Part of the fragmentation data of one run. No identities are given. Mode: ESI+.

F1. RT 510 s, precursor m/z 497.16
272.9967: 3, 380.2399: 2, 407.0970: 2, 433.3217: 4, 435.1318: 5, 436.1831: 2, 437.1617: 6, 442.8422: 4, 451.1455: 9, 452.1763: 3, 453.2132: 12, 454.1090: 2, 460.2531: 3, 461.0501: 18, 462.0793: 3, 464.8944: 5, 465.4231: 3, 469.2770: 4, 478.3866: 10, 479.1302: 100, 480.1029: 14, 487.8659: 8

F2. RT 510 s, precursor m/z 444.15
340.1300: 3, 370.1753: 3, 372.2922: 4, 381.1784: 5, 382.1619: 7, 383.1213: 3, 384.1150: 7, 391.0571: 3, 397.3359: 5, 398.1480: 10, 399.2122: 9, 400.2044: 14, 401.1666: 7, 407.2269: 5, 408.1628: 15, 409.1246: 13, 412.0600: 6, 416.1416: 3, 425.1600: 31, 426.1380: 100, 427.1084: 32, 434.9962: 4

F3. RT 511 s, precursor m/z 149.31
80.9677: 11, 93.0325: 30, 103.1010: 9, 103.8775: 3, 105.0785: 8, 107.0693: 26, 107.9073: 4, 117.0358: 5, 118.9937: 11, 120.9991: 100, 122.0552: 11, 130.8941: 67, 134.0833: 2

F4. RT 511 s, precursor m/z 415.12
316.0996: 5, 335.2460: 4, 350.7939: 5, 352.2771: 6, 353.2000: 6, 354.2793: 7, 355.0898: 8, 356.1354: 6, 361.0544: 6, 369.1796: 12, 370.1839: 14, 371.2022: 15, 372.2003: 4, 378.0392: 6, 379.1461: 14, 380.1230: 8, 382.2481: 4, 382.9705: 6, 396.1891: 52, 397.1551: 100, 398.1246: 26, 398.8613: 4

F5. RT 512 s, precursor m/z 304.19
174.1027: 6, 175.0668: 4, 188.2085: 4, 204.1346: 6, 216.0966: 4, 218.1248: 4, 230.0802: 6, 232.0926: 6, 242.1605: 9, 244.1592: 8, 246.0832: 6, 258.1618: 20, 259.1508: 6, 260.1941: 26, 268.1206: 6, 272.1700: 7, 276.1031: 6, 285.1328: 13, 286.1564: 100, 287.0899: 21, 295.1178: 4, 304.1891: 54

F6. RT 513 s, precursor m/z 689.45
607.2758: 7, 608.0474: 6, 609.0828: 7, 617.0735: 8, 627.1955: 9, 629.0577: 6, 635.1952: 6, 636.1095: 11, 640.8610: 6, 643.2690: 12, 644.2194: 7, 645.0994: 18, 653.1379: 24, 654.0481: 6, 657.3527: 7, 658.0051: 6, 662.7281: 5, 671.1873: 100, 672.1606: 48, 673.1008: 7, 679.7128: 11, 680.6005: 7

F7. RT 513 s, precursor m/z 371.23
132.9949: 16, 177.0461: 16, 221.0342: 7, 265.1313: 5, 283.1539: 11, 297.1483: 4, 308.1878: 4, 309.1023: 8, 310.2947: 4, 311.1013: 5, 325.1008: 9, 326.1850: 8, 327.1009: 17, 334.2703: 5, 335.1047: 12, 336.0989: 7, 339.0931: 6, 343.0120: 5, 352.1873: 32, 353.1211: 100, 354.1781: 26, 362.2863: 5

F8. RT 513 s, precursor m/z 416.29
216.1563: 19, 239.9808: 6, 336.2346: 6, 344.2930: 3, 352.1565: 4, 352.9477: 4, 354.1502: 6, 355.1387: 5, 356.1612: 5, 362.1169: 6, 370.0659: 12, 371.1571: 100, 372.1529: 23, 373.1296: 5, 380.1883: 12, 381.0655: 17, 384.1925: 8, 388.1505: 5, 398.1455: 99, 399.0909: 53, 407.0277: 6, 407.8268: 4

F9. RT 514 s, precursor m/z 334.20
190.1318: 4, 204.1727: 3, 216.1173: 3, 220.1505: 4, 230.0142: 4, 234.0597: 4, 260.1195: 7, 270.2455: 5, 272.0474: 6, 274.1265: 9, 275.2271: 4, 276.2325: 3, 277.9594: 3, 288.1429: 16, 289.0781: 5, 290.1648: 15, 298.1154: 7, 299.1290: 3, 302.2123: 3, 306.1537: 6, 316.0993: 100, 317.0541: 15

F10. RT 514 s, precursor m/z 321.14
191.0739: 5, 221.0775: 5, 231.0886: 3, 233.2056: 4, 235.1783: 3, 247.9979: 4, 257.1368: 3, 259.1440: 12, 260.1562: 5, 261.1481: 8, 262.1249: 10, 275.0616: 22, 276.0920: 5, 277.1524: 14, 279.2395: 3, 285.1493: 7, 289.0464: 8, 293.1253: 6, 302.2655: 7, 303.1416: 100, 304.1262: 15, 312.0509: 4

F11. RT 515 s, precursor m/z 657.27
513.1706: 4, 525.2412: 4, 569.3154: 5, 577.0908: 5, 585.1714: 5, 592.9856: 4, 595.3342: 5, 596.2844: 4, 607.0052: 6, 611.3222: 9, 612.3819: 3, 613.2122: 28, 614.3370: 12, 621.1292: 27, 622.0421: 11, 624.4852: 5, 635.5904: 4, 638.1273: 11, 639.0015: 100, 640.0388: 43, 640.9443: 6, 645.0677: 4

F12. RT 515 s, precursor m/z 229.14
129.0139: 4, 129.9099: 2, 146.9477: 11, 150.9235: 3, 153.0338: 3, 160.1828: 3, 160.9374: 3, 168.9496: 3, 173.0427: 3, 182.9947: 34, 184.1060: 3, 185.0778: 6, 186.9706: 3, 187.9885: 6, 193.1676: 5, 196.9637: 3, 201.0491: 12, 202.1024: 3, 206.8668: 2, 211.0187: 100, 212.1015: 7, 219.9395: 7

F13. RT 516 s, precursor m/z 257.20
83.9169: 10, 113.9807: 4, 125.8853: 1, 144.0057: 5, 156.0480: 100, 180.0863: 3, 198.0894: 88, 211.0636: 2, 212.9743: 5, 214.0325: 1, 239.1545: 46, 240.1812: 2

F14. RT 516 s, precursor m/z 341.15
99.9968: 40, 166.0581: 2, 228.0748: 2, 266.1927: 2, 269.1018: 3, 277.0470: 5, 278.0480: 3, 279.0787: 3, 280.0886: 4, 280.8810: 3, 282.2257: 2, 295.0951: 12, 296.1436: 100, 297.0806: 6, 298.2312: 2, 305.1208: 9, 306.0888: 3, 309.1178: 5, 313.1942: 4, 322.1037: 15, 323.0866: 70, 324.1129: 14

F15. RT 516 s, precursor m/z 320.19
180.0882: 10, 190.0463: 7, 220.0544: 6, 222.0871: 7, 230.2207: 4, 246.1139: 3, 246.9912: 4, 256.0899: 4, 258.1691: 7, 260.1029: 8, 262.2024: 3, 274.1872: 17, 275.1428: 5, 276.1535: 16, 284.1282: 11, 285.1105: 6, 288.0957: 5, 292.1963: 5, 302.0490: 100, 303.1893: 13, 311.3045: 5, 320.1919: 44

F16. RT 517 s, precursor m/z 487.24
360.1493: 2, 408.2726: 4, 423.1205: 4, 424.1203: 3, 425.0326: 5, 426.2368: 5, 427.1454: 3, 428.0958: 2, 433.2316: 4, 441.1752: 7, 442.2900: 3, 443.1801: 14, 444.2477: 5, 450.2258: 4, 451.1135: 18, 452.1203: 8, 455.0995: 8, 468.1973: 13, 469.1109: 100, 470.1028: 31, 477.7084: 7, 478.4550: 3

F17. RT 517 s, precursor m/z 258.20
83.8651: 11, 114.0300: 5, 126.0076: 1, 144.0721: 5, 156.0726: 100, 157.0701: 17, 180.0639: 3, 198.1066: 78, 199.1556: 16, 239.1488: 35, 240.1630: 14

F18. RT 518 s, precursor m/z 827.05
441.1834: 7, 557.2463: 7, 583.9075: 8, 654.2305: 5, 747.0095: 5, 747.5327: 5, 751.3229: 7, 764.1983: 13, 765.2838: 7, 772.8511: 5, 777.7770: 13, 781.7924: 7, 782.7468: 7, 783.5289: 24, 790.4407: 15, 791.2121: 7, 795.0740: 24, 796.2723: 9, 808.3299: 78, 809.1534: 100, 810.2755: 18, 814.7131: 11

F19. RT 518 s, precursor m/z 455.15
326.2770: 3, 365.3485: 4, 366.1809: 3, 368.1662: 3, 375.1258: 3, 391.1230: 4, 392.3112: 7, 393.2207: 7, 394.2379: 8, 408.1302: 4, 409.0308: 13, 410.1858: 17, 411.1990: 16, 412.2189: 5, 418.2269: 11, 419.0840: 15, 420.2399: 4, 423.0634: 7, 436.1120: 59, 437.1353: 100, 438.1484: 30, 445.5188: 5

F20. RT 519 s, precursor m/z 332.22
124.0659: 4, 146.0159: 8, 176.0466: 4, 190.0838: 8, 204.1889: 8, 228.1183: 5, 230.1837: 4, 231.0445: 4, 268.2614: 4, 270.1436: 6, 272.0073: 6, 274.2108: 8, 286.2049: 29, 288.2892: 100, 296.1599: 5, 296.9743: 4, 300.2176: 4, 304.2867: 6, 314.1115: 86, 315.0160: 23, 323.1156: 4, 332.2182: 82

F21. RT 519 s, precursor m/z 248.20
107.9501: 14, 122.0381: 8, 124.0169: 4, 149.0198: 10, 159.1371: 5, 177.0125: 8, 187.9957: 6, 189.0988: 6, 190.1961: 5, 192.1693: 5, 202.1024: 17, 203.0938: 9, 204.0592: 16, 205.0860: 5, 206.1259: 5, 216.1404: 7, 217.0870: 16, 218.1429: 6, 220.0724: 10, 230.1318: 100, 231.0009: 17, 233.1590: 5

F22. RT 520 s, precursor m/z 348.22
244.1264: 5, 248.1141: 4, 258.1490: 3, 259.1357: 3, 260.2680: 3, 262.1550: 3, 274.1412: 60, 275.0990: 8, 286.2157: 6, 288.1609: 8, 289.2739: 4, 290.2661: 3, 302.1195: 15, 303.1637: 5, 304.1581: 18, 305.1050: 3, 312.1056: 8, 313.0852: 5, 316.0664: 5, 320.1190: 5, 330.1070: 100, 331.1155: 37

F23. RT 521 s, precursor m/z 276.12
158.0594: 9, 160.0067: 4, 164.0765: 5, 190.1160: 6, 192.0336: 5, 203.9927: 4, 216.0583: 10, 218.1651: 5, 220.1114: 5, 230.2260: 27, 231.1789: 6, 232.1582: 31, 234.0872: 5, 240.0988: 5, 245.1750: 7, 245.9397: 6, 248.0133: 9, 253.9716: 4, 257.1362: 9, 258.0527: 100, 259.1326: 15, 261.0681: 5

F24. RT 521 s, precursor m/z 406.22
278.1074: 2, 303.0617: 2, 318.0919: 3, 332.2705: 2, 342.0875: 3, 344.1951: 4, 345.1901: 3, 346.1049: 4, 349.1431: 8, 350.1035: 2, 352.2186: 2, 360.1730: 92, 361.1972: 21, 362.2155: 15, 363.0010: 3, 370.1069: 12, 371.1457: 4, 373.9931: 6, 375.0247: 3, 388.1556: 100, 389.1108: 24, 396.7346: 2

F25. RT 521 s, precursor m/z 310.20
165.0633: 3, 211.0019: 4, 236.1003: 4, 246.1923: 6, 248.1986: 6, 249.1776: 4, 250.1803: 39, 252.2595: 3, 263.1149: 3, 264.1977: 25, 265.0870: 8, 266.1562: 24, 266.9842: 4, 274.0974: 15, 275.2393: 4, 278.0699: 8, 281.1800: 3, 282.1078: 7, 283.0189: 7, 291.2841: 6, 292.0972: 100, 293.0954: 7

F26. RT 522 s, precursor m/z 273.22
99.9882: 100, 138.1029: 7, 146.1462: 7, 186.1872: 4, 198.8479: 5, 200.1213: 5, 201.1896: 4, 213.0162: 20, 214.0222: 26, 215.2079: 6, 217.1812: 6, 227.0866: 50, 228.2238: 9, 229.1494: 35, 230.1550: 9, 240.9555: 5, 243.0904: 6, 245.0443: 14, 255.0612: 86, 256.1570: 25, 258.1888: 11, 263.7646: 10

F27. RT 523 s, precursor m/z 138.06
55.9814: 4, 69.9462: 2, 80.1149: 1, 84.0000: 1, 93.9208: 6, 94.9981: 8, 95.9427: 100, 96.8933: 20, 97.9997: 3, 99.8687: 1, 108.0431: 1, 109.9007: 70, 111.1163: 3, 119.9827: 62, 121.0285: 12

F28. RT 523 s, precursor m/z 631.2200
377.2964: 3, 446.3032: 4, 483.0640: 3, 515.8719: 4, 526.6912: 3, 551.1839: 7, 558.4130: 3, 569.3459: 6, 571.1735: 4, 585.2462: 5, 586.5093: 10, 587.2300: 18, 594.2769: 3, 595.0599: 13, 595.9721: 6, 599.2239: 4, 607.0594: 3, 612.0632: 18, 613.1269: 100, 614.0273: 24, 621.7119: 13, 622.3060: 3

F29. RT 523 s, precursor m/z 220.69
134.0585: 4, 147.0077: 4, 150.0626: 8, 150.9891: 4, 161.0736: 6, 161.9704: 5, 174.1317: 15, 175.0433: 14, 176.1362: 15, 177.0416: 18, 178.1325: 20, 179.0561: 6, 189.1444: 7, 190.0319: 7, 191.0138: 22, 192.0683: 19, 193.0785: 18, 202.0153: 80, 203.0114: 100, 203.9947: 10, 204.9477: 15, 211.1551: 4

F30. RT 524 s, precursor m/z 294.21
97.9921: 5, 176.0984: 2, 206.0587: 2, 208.1208: 2, 220.2021: 2, 224.0683: 3, 230.1620: 3, 232.1588: 5, 234.1056: 21, 238.1162: 2, 248.1379: 15, 249.1196: 3, 250.2183: 79, 252.1726: 2, 258.1461: 11, 262.2024: 9, 266.0988: 6, 275.0645: 2, 276.1487: 100, 276.9860: 9, 284.7787: 2, 294.2119: 24

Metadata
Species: Ircinia campana
MS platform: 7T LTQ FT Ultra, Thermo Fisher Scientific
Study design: Dissolved organic matter in reef seawater was profiled to test how sponge metabolism changes its composition. Seawater entering (inhalant) and exiting (exhalent) two Caribbean sponge species was compared with off reef seawater.
Material: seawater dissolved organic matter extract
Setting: near-shore hard bottom reef
Treatment: inhalant reef water
Method: reverse phase LC, positive ESI, FT-ICR
Data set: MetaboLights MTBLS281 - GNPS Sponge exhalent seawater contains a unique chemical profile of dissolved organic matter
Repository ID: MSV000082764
